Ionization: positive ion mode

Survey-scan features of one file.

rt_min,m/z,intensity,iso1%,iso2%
0.70,200.973,3.0e2,-,-
0.70,413.880,1.7e2,-,-
0.70,128.022,1.3e2,-,-
0.70,202.972,1.0e2,-,-
0.71,110.001,7.5e2,-,-
0.71,223.989,4.0e2,-,-
0.71,182.962,3.4e2,-,-
0.71,112.006,2.7e2,-,-
0.71,254.943,2.1e2,-,-
0.71,640.883,2.1e2,-,-
0.71,638.885,1.8e2,-,-
0.71,639.884,1.8e2,-,-
0.71,641.878,1.7e2,-,-
0.71,225.988,1.6e2,-,-
0.71,224.992,1.5e2,-,-
0.71,671.838,1.5e2,-,-
0.71,382.928,1.5e2,-,-
0.71,114.989,1.4e2,-,-
0.71,184.963,1.3e2,-,-
0.71,669.835,1.3e2,-,-
0.71,128.019,1.3e2,-,-
0.71,268.948,1.2e2,-,-
0.71,384.929,1.2e2,-,-
0.71,231.926,1.1e2,-,-
0.71,672.832,1.1e2,-,-
0.71,415.879,9.0e1,-,-
0.71,383.928,8.8e1,-,-
0.71,444.833,8.5e1,-,-
0.71,643.867,8.1e1,-,-
0.71,526.906,5.8e1,-,-
0.71,644.855,5.6e1,-,-
0.72,111.009,3.0e2,-,-
0.72,140.962,2.3e2,-,-
0.72,213.916,2.1e2,-,-
0.72,151.037,1.2e2,-,-
0.72,183.965,1.1e2,-,-
0.72,112.968,9.9e1,-,-
0.72,214.917,8.6e1,-,-
0.72,201.976,8.2e1,-,-
0.72,255.942,7.7e1,-,-
0.72,270.947,6.0e1,-,-
0.73,141.962,7.5e1,-,-
0.76,320.866,6.2e2,-,-
0.78,542.729,1.2e3,-,-
0.78,526.758,3.8e2,-,-
0.78,274.875,3.0e2,-,-
0.78,442.795,2.6e2,-,-
0.78,626.695,2.0e2,-,-
0.78,528.755,1.8e2,-,-
0.78,878.578,1.7e2,-,-
0.78,610.721,1.4e2,-,-
0.78,1046.496,1.4e2,-,-
0.78,1132.460,1.2e2,-,-
0.78,1116.485,1.1e2,-,-
0.78,190.914,1.1e2,-,-
0.78,1216.425,9.6e1,-,-
0.79,544.728,7.1e2,-,-
0.79,710.656,2.1e2,-,-
0.79,464.729,2.0e2,-,-
0.79,794.617,1.9e2,-,-
0.79,884.538,1.8e2,-,-
0.79,546.730,1.7e2,-,-
0.79,291.853,1.7e2,-,-
0.79,964.536,1.5e2,-,-
0.79,1048.490,1.4e2,53,-
0.79,207.892,1.0e2,-,-
0.79,702.636,9.7e1,-,-
0.79,780.640,9.6e1,-,-
0.79,1208.420,7.8e1,-,-
0.79,364.794,7.7e1,-,-
0.79,1384.340,7.7e1,-,-
0.79,1088.455,7.1e1,-,-
0.79,276.872,6.7e1,-,-
0.79,1388.319,6.6e1,-,-
0.79,210.886,5.7e1,-,-
0.80,290.845,3.5e3,-,-
0.80,206.881,1.9e3,-,-
0.80,292.847,1.2e3,-,-
0.80,122.923,1.1e3,-,-
0.80,458.768,1.0e3,7,52
0.80,208.885,6.6e2,-,-
0.80,632.653,3.4e2,-,-
0.80,716.615,3.2e2,-,-
0.80,124.924,2.3e2,-,-
0.80,548.694,2.3e2,-,-
0.80,374.810,2.2e2,-,-
0.80,634.650,2.2e2,-,-
0.80,294.846,1.8e2,-,-
0.80,962.535,1.7e2,-,-
0.80,796.614,1.5e2,-,-
0.80,628.690,1.4e2,-,-
0.80,382.768,1.3e2,-,-
0.80,694.678,1.0e2,-,-
0.80,806.546,9.0e1,-,-
0.80,376.807,8.8e1,-,-
0.80,1006.490,7.3e1,-,-
0.80,1366.348,6.2e1,-,-
0.81,208.974,6.6e2,-,-
0.81,212.850,4.5e2,-,-
0.81,214.850,1.4e2,-,-
0.81,622.641,7.4e1,-,-
0.82,222.031,2.2e2,-,-
0.83,174.895,2.2e2,-,-
0.83,484.708,1.6e2,-,-
0.83,348.776,1.4e2,-,-
0.84,184.075,1.3e2,-,-
0.84,310.827,1.3e2,-,-
0.84,305.138,7.5e1,-,-
0.85,147.077,1.8e2,-,-
0.85,186.019,9.5e1,-,-
0.85,258.110,8.8e1,-,-
0.85,148.059,5.0e2,-,-
0.85,130.049,3.6e2,-,-
0.85,102.055,9.5e1,-,-
0.86,104.071,1.3e2,-,-
0.87,219.028,1.7e2,-,-
0.87,215.020,1.1e2,-,-
0.90,455.116,6.0e2,19,-
0.90,138.054,2.7e2,-,-
0.92,263.016,4.3e2,-,-
0.92,116.069,3.4e2,-,-
0.94,543.131,8.7e2,21,14
0.94,383.079,7.9e2,17,-
0.94,335.065,4.7e2,15,-
0.94,343.124,3.3e2,-,-
0.94,127.039,2.4e2,-,-
0.94,1065.313,2.1e2,47,-
0.94,490.179,1.9e2,-,-
0.94,123.055,1.4e2,-,-
0.94,783.205,1.1e2,-,-
0.94,1408.436,1.0e2,-,-
0.94,489.194,9.0e1,-,-
0.94,867.257,8.8e1,-,-
0.94,666.177,8.7e1,-,-
0.94,558.089,6.2e1,-,-
0.94,712.693,5.7e1,-,-
0.95,348.068,8.7e2,17,-
0.95,276.121,2.4e2,-,-
0.95,325.043,1.7e2,-,-
0.95,145.050,1.7e2,-,-
0.95,484.118,1.4e2,-,-
0.95,163.059,1.1e2,-,-
0.95,1032.305,9.8e1,-,-
0.95,326.113,9.2e1,-,-
0.95,541.139,7.0e1,52,-
0.95,152.057,6.1e1,-,-
0.96,365.104,4.6e2,17,-
0.96,723.197,4.5e2,25,21
0.96,738.149,1.8e2,-,-
0.96,707.214,1.1e2,-,-
0.96,739.162,1.0e2,-,-
0.96,576.095,1.0e2,-,-
0.96,476.164,7.8e1,-,-
0.96,514.132,7.2e1,-,-
0.96,836.139,6.4e1,-,-
0.96,396.037,9.1e1,-,-
0.96,837.132,6.1e1,36,-
0.97,859.126,8.0e1,29,32
0.97,275.995,5.6e1,-,-
0.99,517.003,1.1e2,-,-
1.00,118.086,1.1e2,-,-
1.01,460.203,7.8e1,-,-
1.12,277.972,8.3e1,-,-
1.29,118.086,1.3e2,-,-
1.30,277.034,6.1e1,-,-
1.31,484.118,1.2e2,-,-
1.31,146.094,7.5e1,-,-
1.33,348.071,6.4e2,20,-
1.36,185.009,8.7e1,-,-
1.43,150.059,1.1e2,-,-
1.43,133.032,9.2e1,-,-
1.49,242.992,9.5e1,-,-
1.49,449.971,5.8e1,-,-
1.50,169.013,1.1e2,-,-
1.50,227.017,1.1e2,-,-
1.50,242.988,8.7e1,-,-
1.51,393.983,3.0e2,15,-
1.51,438.980,2.3e2,-,-
1.51,111.010,6.7e1,15,-
1.52,437.975,2.6e2,-,-
1.52,129.018,2.1e2,-,-
1.52,139.003,1.9e2,10,-
1.52,440.982,8.8e1,-,-
1.52,157.014,7.4e1,-,-
1.52,230.991,6.1e1,-,-
1.53,215.017,1.5e2,-,-
1.55,337.089,1.3e2,31,-
1.82,322.084,3.2e2,35,-
1.82,643.174,1.6e2,28,-
1.82,330.062,1.1e2,-,-
1.82,514.128,6.7e1,21,-
1.82,130.050,6.1e1,-,-
1.84,141.960,5.7e1,-,-
1.84,332.135,2.4e2,-,-
1.84,113.034,9.9e1,-,-
1.89,182.079,6.0e2,-,-
1.89,165.053,4.5e2,13,-
1.89,613.160,3.5e2,28,16
1.89,307.079,3.4e2,31,-
1.89,136.075,2.4e2,-,-
